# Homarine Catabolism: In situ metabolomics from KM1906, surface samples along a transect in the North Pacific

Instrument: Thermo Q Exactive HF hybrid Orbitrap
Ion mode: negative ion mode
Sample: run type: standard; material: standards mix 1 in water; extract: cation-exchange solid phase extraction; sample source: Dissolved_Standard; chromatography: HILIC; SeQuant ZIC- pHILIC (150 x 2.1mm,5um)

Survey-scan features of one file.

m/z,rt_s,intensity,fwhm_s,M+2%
61.037,1133,5.4e4,8,-
65.013,1134,3.0e5,6,-
82.029,1134,2.2e5,12,-
66.009,1134,1.6e5,16,-
138.066,1134,1.1e5,20,-
134.072,1134,7.3e4,10,-
85.028,1134,7.8e4,54,-
201.078,1134,6.4e4,7,-
140.977,1134,6.3e4,44,-
87.008,1134,6.2e4,45,-
135.056,1134,5.5e4,7,-
165.078,1134,4.9e4,8,-
198.954,1135,6.6e4,46,-
120.971,1135,6.4e4,27,-
398.873,1135,6.3e4,19,-
158.943,1135,4.9e4,8,-
354.880,1136,6.0e4,12,-
72.008,1136,4.6e4,9,-
61.001,1137,1.8e5,6,-
212.241,1137,1.1e5,16,-
84.019,1137,5.9e4,18,-
164.046,1137,5.4e4,9,-
116.024,1137,5.3e4,11,-
111.055,1139,1.2e5,14,-
233.924,1139,6.9e4,28,-
102.055,1139,6.7e4,8,-
67.029,1139,6.3e4,17,-
124.033,1139,4.4e4,5,-
157.011,1140,7.2e4,48,-
283.630,1140,7.0e4,15,-
78.966,1140,5.7e4,6,-
112.998,1140,5.3e4,6,-
187.062,1141,1.3e5,8,-
172.062,1141,7.6e4,11,-
123.019,1141,6.5e4,6,-
146.035,1141,6.4e4,12,-
98.035,1141,4.4e4,7,-
113.035,1142,7.3e4,11,-
166.062,1142,6.3e4,6,-
313.931,1144,7.0e4,28,-
72.992,1144,5.7e4,9,-
146.097,1145,7.4e4,48,-
100.039,1145,5.3e4,14,-
71.013,1145,5.1e4,13,-
215.083,1147,6.3e4,7,-
96.987,1147,4.2e4,7,-
244.906,1148,6.6e4,42,-
140.046,1148,8.1e4,8,-
151.039,1149,4.6e4,7,-
320.896,1150,8.5e4,31,-
150.937,1150,7.5e4,60,-
88.003,1151,4.4e4,11,-
116.024,1152,8.8e4,13,-
246.930,1152,8.7e4,53,-
146.035,1152,7.5e4,6,-
133.040,1152,7.2e4,10,-
173.046,1152,5.4e4,12,-
158.944,1152,5.1e4,11,-
61.018,1153,2.7e5,9,-
171.067,1153,1.7e5,11,-
160.051,1153,8.8e4,9,-
166.062,1153,8.3e4,9,-
144.056,1153,8.2e4,13,-
146.072,1153,6.9e4,23,-
96.984,1155,9.7e4,35,-
227.015,1155,8.6e4,16,-
184.938,1156,6.7e4,20,-
358.881,1156,6.6e4,7,-
123.019,1158,3.8e4,7,-
212.018,1159,1.3e5,79,-
154.959,1159,7.8e4,24,-
228.050,1160,4.5e4,11,-
120.971,1161,6.0e4,31,-
100.039,1161,5.8e4,6,-
61.027,1161,4.8e4,5,-
87.008,1161,6.3e4,7,-
61.001,1162,2.6e5,7,-
74.993,1162,1.0e5,112,-
61.036,1162,9.0e4,7,-
146.024,1163,5.4e4,15,-
310.903,1164,1.4e5,39,-
215.083,1164,5.8e4,9,-
148.051,1165,2.7e5,5,-
122.035,1165,2.4e5,4,-
134.035,1165,2.4e5,5,-
131.035,1165,2.2e5,5,-
118.040,1165,2.1e5,19,-
130.040,1165,2.0e5,6,-
162.067,1165,1.8e5,8,-
90.009,1165,1.7e5,9,-
107.024,1165,1.6e5,5,-
93.008,1165,1.4e5,5,-
124.051,1165,1.2e5,14,-
149.046,1165,1.1e5,9,-
161.046,1165,9.1e4,11,-
172.062,1165,8.6e4,7,-
67.029,1165,7.8e4,6,-
94.029,1165,7.6e4,21,-
173.083,1165,5.9e4,8,-
92.024,1166,2.9e5,11,-
105.045,1166,2.5e5,12,-
116.024,1166,1.1e5,7,-
187.062,1166,1.0e5,21,-
65.997,1166,1.0e5,18,-
111.019,1166,9.7e4,29,-
99.019,1166,8.2e4,18,-
135.056,1166,6.5e4,10,-
61.037,1167,7.2e4,8,-
114.019,1168,7.7e4,43,-
77.968,1169,5.5e4,6,-
88.003,1169,4.7e4,9,-
133.051,1170,2.0e5,6,-
198.078,1170,8.9e4,16,-
166.062,1170,7.0e4,9,-
96.056,1170,6.8e4,13,-
272.884,1170,5.2e4,7,-
212.240,1172,1.4e5,6,-
190.073,1172,6.0e4,7,-
320.896,1173,9.8e4,12,-
212.018,1175,1.3e5,26,-
146.024,1175,5.7e4,11,-
520.810,1175,5.4e4,10,-
124.058,1175,4.8e4,14,-
115.075,1175,2.9e5,141,-
244.906,1175,9.3e4,30,-
196.935,1175,7.5e4,8,-
165.019,1175,6.2e4,30,-
122.035,1177,2.7e5,10,-
121.051,1177,2.4e5,12,-
147.067,1177,1.4e5,11,-
186.078,1177,1.3e5,8,-
300.905,1177,1.0e5,47,-
133.040,1177,9.6e4,20,-
173.083,1177,8.2e4,4,-
204.088,1177,7.0e4,20,-
184.938,1177,5.5e4,7,-
115.003,1177,4.4e4,10,-
292.892,1178,6.9e4,30,-
322.887,1178,5.1e4,8,-
234.933,1179,1.4e5,153,-
177.078,1179,1.0e5,86,-
227.016,1179,9.7e4,37,-
119.024,1179,9.2e4,53,-
112.985,1179,6.8e4,71,-
154.959,1179,6.0e4,6,-
108.056,1179,5.1e4,8,-
172.007,1179,4.8e4,5,-
152.046,1180,8.8e4,20,-
173.046,1180,8.6e4,7,-
313.932,1180,6.8e4,11,-
85.028,1181,6.3e4,12,-
96.987,1182,5.5e4,7,-
63.961,1183,5.8e4,68,-
91.021,1185,2.9e5,96,-
138.019,1185,8.8e4,13,-
117.091,1185,8.2e4,74,-
227.012,1185,6.7e4,7,-
178.934,1185,4.9e4,6,-
124.036,1185,4.0e4,14,-
112.998,1185,3.5e4,7,-
150.001,1185,3.2e4,6,-
71.013,1186,5.7e4,7,-
166.062,1187,7.7e4,11,-
161.046,1187,6.2e4,24,-
254.920,1189,7.5e4,58,-
520.810,1189,5.4e4,15,-
332.897,1189,5.0e4,7,-
87.019,1189,4.9e4,14,-
154.959,1190,6.3e4,11,-
283.630,1190,6.3e4,21,-
498.830,1190,5.8e4,15,-
237.125,1190,5.7e4,7,-
118.008,1190,5.1e4,10,-
99.019,1191,8.4e4,12,-
61.004,1191,5.7e4,7,-
146.024,1191,5.1e4,10,-
100.039,1191,3.7e4,6,-
165.041,1192,4.2e4,9,-
87.008,1193,8.0e4,28,-
174.962,1193,6.1e4,9,-
158.944,1193,6.1e4,11,-
61.009,1193,4.9e4,7,-
292.892,1194,9.2e4,18,-
96.008,1194,8.9e4,11,-
140.977,1194,6.1e4,25,-
233.924,1195,9.8e4,34,-
235.122,1195,5.5e4,22,-
212.235,1196,2.2e5,8,-
122.035,1196,1.9e5,6,-
144.056,1196,7.5e4,7,-
187.062,1196,6.3e4,15,-
196.935,1196,4.7e4,9,-
184.938,1197,6.4e4,13,-
119.024,1198,9.9e4,6,-
313.931,1198,7.7e4,48,-
102.055,1198,7.5e4,19,-
88.003,1198,5.9e4,10,-
124.039,1198,5.4e4,9,-
78.966,1198,4.3e4,8,-
71.013,1198,3.9e4,7,-
130.040,1199,2.1e5,4,-
118.040,1199,1.7e5,10,-
146.035,1199,9.8e4,7,-
146.072,1199,8.6e4,7,-
358.881,1199,7.1e4,50,-
116.024,1199,7.0e4,19,-
172.062,1199,6.8e4,14,-
143.071,1199,6.1e4,9,-
152.046,1199,5.8e4,16,-
173.083,1199,5.3e4,6,-
148.051,1200,2.5e5,5,-
105.045,1200,1.9e5,10,-
123.056,1200,1.8e5,6,-
206.950,1200,6.5e4,15,-
146.097,1200,6.0e4,8,-
90.009,1201,7.4e4,12,-
61.037,1201,6.6e4,20,-
134.071,1201,5.5e4,7,-
332.897,1201,5.4e4,6,-
118.008,1201,4.8e4,11,-
336.869,1201,4.2e4,6,-
212.240,1202,1.9e5,11,-
235.954,1203,1.6e5,18,-
66.009,1203,1.2e5,14,-
65.997,1203,1.0e5,15,-
140.046,1203,5.7e4,11,-
227.014,1204,9.0e4,16,-
147.067,1205,9.0e4,16,-
166.062,1205,8.4e4,7,-
272.884,1206,1.1e5,7,-
224.916,1207,6.3e4,11,-
215.083,1208,5.1e4,6,-
134.960,1208,4.5e4,7,-
124.041,1208,4.2e4,9,-
61.001,1209,2.8e5,12,-
198.954,1211,6.4e4,31,-
276.932,1211,5.3e4,9,-
392.864,1213,1.4e5,88,-
87.008,1213,5.8e4,5,-
332.897,1214,8.1e4,7,-
61.018,1215,3.0e5,10,-
165.019,1215,6.0e4,6,-
215.083,1215,5.3e4,7,-
140.977,1215,4.5e4,9,-
212.241,1216,1.0e5,14,-
227.014,1216,8.6e4,5,-
146.097,1216,6.6e4,15,-
116.959,1216,3.8e4,7,-
61.027,1217,4.8e4,7,-
227.016,1219,9.6e4,22,-
61.036,1219,8.3e4,24,-
233.924,1219,6.6e4,22,-
498.830,1219,4.8e4,6,-
150.937,1220,6.4e4,37,-
235.122,1220,5.8e4,10,-
107.037,1220,5.5e4,9,-
146.024,1220,5.1e4,15,-
260.874,1220,5.1e4,7,-
113.035,1221,1.1e5,18,-
224.916,1221,5.8e4,6,-
358.881,1221,5.2e4,11,-
63.961,1221,5.1e4,7,-
196.935,1222,6.7e4,20,-
72.992,1222,6.6e4,10,-
216.921,1222,5.9e4,9,-
283.630,1223,6.8e4,15,-
206.950,1223,5.6e4,35,-
139.050,1224,8.6e4,19,-
96.987,1224,5.6e4,21,-
174.067,1224,5.2e4,6,-
85.028,1226,8.3e4,74,-
184.938,1226,6.1e4,11,-
119.060,1226,6.0e4,13,-
157.086,1226,4.5e4,15,-
205.073,1227,5.0e4,5,-
140.977,1228,7.5e4,4,-
249.977,1229,7.1e4,15,-
260.874,1229,4.7e4,4,-
124.051,1230,2.1e5,15,-
149.046,1230,1.5e5,5,-
96.984,1230,1.0e5,38,-
150.030,1230,7.8e4,14,-
100.039,1230,6.2e4,24,-
90.009,1231,2.1e5,7,-
147.067,1231,2.1e5,11,-
190.073,1231,1.4e5,7,-
116.024,1231,1.2e5,49,-
135.030,1231,8.4e4,11,-
191.019,1231,6.1e4,22,-
164.082,1231,5.9e4,8,-
88.003,1231,5.1e4,5,-
400.869,1231,4.1e4,7,-
63.961,1232,5.4e4,5,-
204.913,1233,1.1e5,17,-
332.897,1233,7.2e4,10,-
146.024,1233,5.8e4,15,-
142.040,1234,4.7e4,9,-
215.068,1236,5.7e4,9,-
61.115,1237,1.8e5,57,-
398.873,1238,4.8e4,7,-
67.029,1239,1.2e5,34,-
173.083,1239,1.1e5,33,-
93.018,1239,1.1e5,6,-
127.050,1239,9.3e4,25,-
256.237,1239,7.7e4,61,-
72.008,1239,7.7e4,5,-
283.630,1239,6.8e4,9,-
212.236,1240,2.9e5,9,-
92.049,1240,2.3e5,10,-
135.035,1240,8.2e4,48,-
89.013,1242,9.0e4,21,-
71.013,1242,8.6e4,16,-
161.083,1242,6.9e4,19,-
320.896,1242,6.8e4,10,-
188.057,1242,6.2e4,9,-
498.830,1242,5.0e4,19,-
171.067,1243,2.6e5,45,-
212.132,1243,1.5e5,90,-
161.046,1243,1.3e5,26,-
112.985,1243,9.6e4,29,-
201.078,1243,9.0e4,29,-
215.082,1243,6.5e4,11,-
124.047,1243,5.4e4,7,-
165.019,1243,4.9e4,17,-
143.071,1243,4.8e4,7,-
108.019,1243,2.7e5,12,-
99.019,1243,2.1e5,32,-
212.240,1243,1.9e5,9,-
164.046,1243,1.6e5,37,-
84.019,1243,1.2e5,6,-
98.035,1243,9.2e4,23,-
110.043,1243,8.3e4,26,-
117.091,1243,6.8e4,29,-
72.992,1244,8.7e4,36,-
157.051,1246,2.8e5,12,-
107.043,1246,2.6e5,12,-
124.051,1246,2.5e5,15,-
159.067,1246,2.5e5,8,-
87.044,1246,2.4e5,123,-
147.067,1246,2.3e5,26,-
177.078,1246,2.1e5,16,-
162.067,1246,2.1e5,16,-
90.009,1246,2.0e5,12,-
119.024,1246,2.0e5,9,-
166.062,1246,1.6e5,26,-
96.056,1246,1.3e5,16,-
216.089,1246,1.3e5,26,-
94.029,1246,1.1e5,41,-
135.030,1246,7.5e4,10,-
224.916,1246,7.0e4,20,-
204.088,1246,5.8e4,7,-
310.903,1247,8.6e4,12,-
179.057,1248,7.6e4,23,-
108.039,1248,7.3e4,11,-
96.987,1248,6.1e4,25,-
215.068,1249,6.6e4,11,-
65.997,1251,2.5e5,21,-
111.019,1251,2.0e5,13,-
124.051,1251,2.0e5,5,-
140.046,1251,1.4e5,34,-
376.861,1251,7.3e4,6,-
146.097,1251,5.8e4,8,-
191.057,1252,8.8e4,24,-
154.062,1252,5.5e4,6,-
189.078,1253,2.2e5,14,-
186.078,1253,1.6e5,31,-
196.935,1253,8.4e4,55,-
244.906,1253,7.9e4,51,-
129.030,1253,6.7e4,18,-
123.981,1254,3.8e4,13,-
227.017,1255,1.1e5,36,-
81.045,1256,2.7e5,17,-
124.051,1256,2.4e5,8,-
175.062,1256,2.3e5,10,-
82.040,1256,2.3e5,13,-
98.024,1256,2.2e5,13,-
125.035,1256,2.2e5,13,-
137.035,1256,1.7e5,30,-
187.062,1256,1.5e5,35,-
152.046,1256,1.4e5,19,-
96.008,1256,1.3e5,38,-
69.008,1256,1.2e5,23,-
84.019,1256,1.1e5,12,-
172.062,1256,1.1e5,11,-
134.072,1256,9.8e4,19,-
100.039,1256,8.3e4,51,-
133.059,1256,6.0e4,22,-
116.034,1256,4.8e4,6,-
118.040,1256,2.7e5,14,-
97.040,1256,2.7e5,13,-
121.040,1256,2.6e5,14,-
133.051,1256,2.6e5,14,-
138.066,1256,2.3e5,12,-
111.055,1256,2.2e5,14,-
93.008,1256,2.2e5,10,-
160.051,1256,1.4e5,28,-
114.019,1256,1.2e5,25,-
123.019,1256,1.2e5,21,-
133.040,1256,1.2e5,43,-
202.073,1256,1.2e5,33,-
